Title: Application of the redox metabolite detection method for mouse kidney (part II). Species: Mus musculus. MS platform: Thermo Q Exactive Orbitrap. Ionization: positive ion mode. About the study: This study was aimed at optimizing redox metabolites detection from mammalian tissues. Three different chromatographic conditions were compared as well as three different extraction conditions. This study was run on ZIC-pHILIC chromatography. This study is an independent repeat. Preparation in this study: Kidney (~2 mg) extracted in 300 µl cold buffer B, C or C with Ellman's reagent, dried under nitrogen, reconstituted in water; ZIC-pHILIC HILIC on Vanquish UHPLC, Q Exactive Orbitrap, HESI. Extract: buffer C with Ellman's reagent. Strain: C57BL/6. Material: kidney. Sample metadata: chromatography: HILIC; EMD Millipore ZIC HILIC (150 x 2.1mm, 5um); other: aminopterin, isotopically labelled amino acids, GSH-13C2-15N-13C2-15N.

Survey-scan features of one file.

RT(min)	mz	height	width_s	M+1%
11.71	602.021	1.1e5	22	-
11.71	375.054	7.0e4	13	-
11.71	276.155	6.7e4	13	-
11.71	254.925	5.2e4	11	-
11.71	239.148	5.1e4	426	-
11.75	242.642	4.1e5	17	29
11.75	385.005	8.4e4	22	-
11.75	486.202	8.2e4	13	-
11.75	484.277	8.2e4	20	-
11.75	307.125	7.3e4	22	-
11.75	370.098	6.7e4	15	-
11.75	612.071	6.1e4	11	-
11.75	388.049	5.5e4	15	-
11.75	371.316	4.8e4	28	-
11.75	166.071	4.7e4	33	-
11.79	621.445	2.5e5	39	-
11.79	590.090	1.4e5	15	-
11.82	316.161	2.4e5	20	-
11.82	635.142	1.9e5	13	26
11.82	619.167	1.2e5	13	-
11.82	249.072	1.1e5	15	-
11.82	262.897	1.1e5	24	-
11.82	322.077	1.1e5	17	-
11.82	292.043	1.0e5	15	-
11.82	363.023	1.0e5	22	-
11.82	296.998	8.7e4	13	-
11.82	669.080	8.6e4	13	-
11.82	577.091	7.6e4	13	-
11.82	711.127	6.3e4	9	-
11.82	190.035	6.1e4	89	-
11.82	180.894	5.8e4	11	-
11.82	318.893	5.4e4	17	-
11.86	164.920	2.1e5	20	-
11.86	307.083	1.6e5	15	34
11.86	225.072	1.1e5	122	-
11.86	710.509	1.1e5	28	-
11.86	689.210	1.1e5	15	-
11.86	684.256	9.8e4	17	-
11.86	252.997	6.2e4	65	-
11.86	158.913	6.1e4	20	-
11.86	347.072	5.7e4	13	-
11.86	340.268	4.6e4	26	-
11.88	746.469	5.9e4	17	-
11.89	262.888	3.5e5	15	-
11.89	487.156	1.3e5	13	-
11.89	218.975	8.3e4	17	-
11.89	278.862	8.2e4	13	-
11.89	382.837	7.8e4	11	-
11.89	202.997	7.4e4	17	-
11.89	195.959	5.6e4	17	-
11.89	240.906	5.5e4	9	-
11.89	257.932	4.8e4	9	-
11.93	621.194	2.4e5	33	43
11.93	710.365	2.3e5	20	-
11.93	621.069	7.6e4	20	-
11.93	384.077	6.8e4	17	-
11.93	262.050	6.2e4	15	-
11.93	284.870	5.2e4	13	-
11.93	136.105	5.2e4	91	-
11.93	185.154	5.0e4	83	-
11.93	688.972	4.6e4	9	-
11.93	297.897	4.6e4	13	-
11.97	444.032	5.9e5	20	10
11.97	710.079	3.6e5	43	-
11.97	710.222	3.1e5	41	-
11.97	621.570	1.9e5	28	-
11.97	709.649	1.7e5	24	-
11.97	363.914	8.0e4	17	-
11.97	337.172	5.9e4	17	-
11.97	302.146	5.7e4	9	-
11.97	320.109	5.3e4	11	-
11.97	155.118	5.0e4	41	-
11.97	168.123	5.0e4	20	-
11.97	392.288	4.9e4	96	-
11.97	232.170	4.8e4	65	-
12.00	709.935	4.7e5	33	-
12.00	162.076	3.0e5	76	-
12.00	828.090	1.8e5	28	83
12.00	466.014	1.7e5	17	-
12.00	317.149	5.8e4	169	-
12.00	617.181	5.2e4	20	-
12.00	398.923	5.1e4	11	-
12.00	89.060	4.9e4	37	-
12.00	487.996	4.7e4	13	-
12.04	180.087	4.6e5	54	9
12.04	709.792	3.8e5	28	-
12.04	215.016	2.6e5	17	-
12.04	621.319	2.5e5	33	-
12.04	827.922	1.8e5	22	85
12.04	556.138	9.9e4	15	-
12.04	277.940	8.1e4	26	-
12.04	274.041	6.4e4	11	-
12.04	289.980	5.9e4	13	-
12.04	827.756	5.3e4	9	-
12.04	304.079	5.2e4	11	-
12.04	211.169	4.9e4	65	-
12.08	309.165	4.4e5	28	13
12.08	295.951	9.7e4	30	-
12.08	399.145	9.1e4	50	-
12.08	256.030	6.5e4	17	-
12.08	236.998	5.7e4	26	-
12.08	189.149	4.7e4	15	-
12.11	322.993	1.9e5	20	-
12.11	278.975	1.5e5	24	-
12.11	384.967	7.3e4	20	-
12.11	376.951	6.0e4	22	-
12.11	221.003	5.3e4	11	-
12.11	404.250	5.2e4	15	-
12.11	381.079	4.6e4	15	-
12.15	296.985	2.1e5	28	-
12.15	301.152	1.3e5	20	-
12.15	217.028	9.0e4	24	-
12.15	442.959	5.5e4	15	-
12.15	476.935	5.0e4	13	-
12.18	464.941	2.2e5	20	16
12.18	363.924	1.8e5	24	-
12.18	320.001	1.4e5	24	-
12.18	164.103	1.2e5	33	-
12.18	302.989	1.1e5	28	-
12.18	304.023	1.1e5	26	-
12.18	322.034	9.7e4	24	-
12.18	499.951	7.8e4	17	-
12.18	483.973	7.5e4	17	-
12.18	262.907	6.7e4	41	-
12.18	214.032	6.2e4	35	-
12.18	498.917	5.3e4	17	-
12.18	398.934	5.0e4	17	-
12.18	382.956	5.0e4	17	-
12.22	234.077	3.6e5	28	-
12.22	464.082	2.6e5	15	17
12.22	250.051	1.5e5	28	-
12.22	606.085	1.3e5	15	-
12.22	230.027	1.3e5	30	-
12.22	261.121	1.1e5	39	-
12.22	640.046	1.1e5	17	-
12.22	318.967	1.1e5	28	-
12.22	232.043	9.0e4	35	-
12.22	246.001	8.7e4	30	-
12.22	259.939	8.5e4	24	-
12.22	301.956	6.4e4	28	-
12.22	343.912	6.4e4	28	-
12.22	205.068	5.4e4	20	-
12.22	628.067	5.3e4	13	-
12.22	434.986	5.2e4	13	-
12.22	360.974	5.1e4	20	-
12.22	375.918	5.0e4	13	-
12.22	203.053	4.8e4	24	-
12.26	188.116	5.3e5	9	-
12.26	283.957	1.5e5	28	-
12.26	220.925	1.2e5	48	-
12.26	147.113	6.9e4	30	-
12.26	162.112	4.9e4	13	-
12.26	349.929	4.7e4	24	-
12.29	375.224	1.7e5	15	-
12.29	411.188	1.5e5	13	-
12.29	89.107	1.0e5	85	-
12.29	188.176	8.7e4	63	-
12.29	288.948	8.4e4	41	-
12.29	486.064	8.1e4	13	-
12.29	265.947	6.7e4	28	-
12.29	310.930	6.4e4	41	-
12.33	266.966	2.4e5	59	-
12.33	406.146	1.3e5	15	-
12.33	415.220	6.0e4	11	-
12.33	400.145	5.8e4	15	-
12.33	175.119	5.6e4	35	-
12.33	203.223	5.2e4	37	-
12.33	383.905	5.1e4	22	-
12.33	202.069	4.8e4	15	-
12.37	116.107	8.7e4	48	-
12.40	429.198	1.3e5	17	23
12.44	649.184	7.6e4	13	-
12.47	627.201	4.1e5	17	22
12.47	316.188	5.9e4	48	-
12.47	158.913	5.3e4	26	-
12.47	203.007	5.3e4	139	-
12.47	201.973	5.2e4	26	-
12.51	168.123	4.6e4	24	-
12.51	174.001	4.6e4	20	-
12.55	112.087	2.5e5	37	-
12.55	353.121	5.3e4	96	-
12.58	621.443	5.6e4	9	-
12.58	268.893	5.3e4	20	-
12.62	798.957	6.5e5	39	-
12.62	798.775	4.9e5	28	-
12.62	341.003	3.9e5	17	-
12.62	799.322	2.0e5	24	-
12.62	362.985	1.8e5	17	-
12.62	358.030	1.0e5	17	-
12.62	164.128	6.6e4	94	-
12.62	975.944	4.6e4	11	202
12.66	732.795	2.1e5	24	-
12.66	676.118	1.8e5	15	-
12.66	878.953	1.4e5	22	-
12.66	976.056	9.4e4	22	106
12.66	177.958	5.9e4	74	-
12.69	799.047	5.1e5	24	-
12.69	732.211	2.8e5	24	183
12.69	878.551	1.5e5	31	84
12.69	799.413	1.5e5	17	-
